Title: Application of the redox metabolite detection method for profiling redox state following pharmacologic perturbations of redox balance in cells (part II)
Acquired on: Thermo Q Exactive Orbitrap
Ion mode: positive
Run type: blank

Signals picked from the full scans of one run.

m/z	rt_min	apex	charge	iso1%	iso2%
216.160	12.02	2.6e4	-	-	-
488.358	12.06	3.9e4	-	-	-
227.164	12.06	3.8e4	-	-	-
223.945	12.06	3.5e4	-	-	-
140.082	12.06	2.9e4	-	-	-
83.060	12.06	2.9e4	-	-	-
188.129	12.09	3.3e4	-	-	-
135.080	12.09	3.2e4	-	-	-
123.080	12.09	2.9e4	-	-	-
111.117	12.09	2.8e4	-	-	-
202.997	12.09	2.7e4	-	-	-
196.967	12.13	3.5e4	-	-	-
200.165	12.13	3.2e4	-	-	-
358.872	12.13	3.1e4	-	-	-
252.003	12.13	3.0e4	-	-	-
218.139	12.13	3.0e4	-	-	-
159.065	12.13	2.5e4	-	-	-
224.979	12.17	4.4e4	-	-	-
223.096	12.17	4.0e4	-	-	-
204.913	12.17	3.9e4	-	-	-
211.096	12.17	2.9e4	-	-	-
297.242	12.17	2.7e4	-	-	-
182.190	12.17	2.5e4	-	-	-
202.069	12.17	2.1e4	-	-	-
283.175	12.20	4.0e4	-	-	-
832.239	12.20	3.3e4	-	-	-
273.185	12.20	3.1e4	-	-	-
233.190	12.20	2.7e4	-	-	-
215.094	12.24	3.8e4	-	-	-
195.138	12.24	3.8e4	-	-	-
186.185	12.24	3.6e4	-	-	-
251.070	12.24	3.6e4	-	-	-
235.080	12.24	3.4e4	-	-	-
278.269	12.24	3.3e4	-	-	-
137.096	12.24	3.3e4	-	-	-
444.331	12.24	3.2e4	-	-	-
237.169	12.24	3.2e4	-	-	-
158.081	12.24	3.1e4	-	-	-
199.990	12.24	3.0e4	-	-	-
251.046	12.28	3.6e4	-	-	-
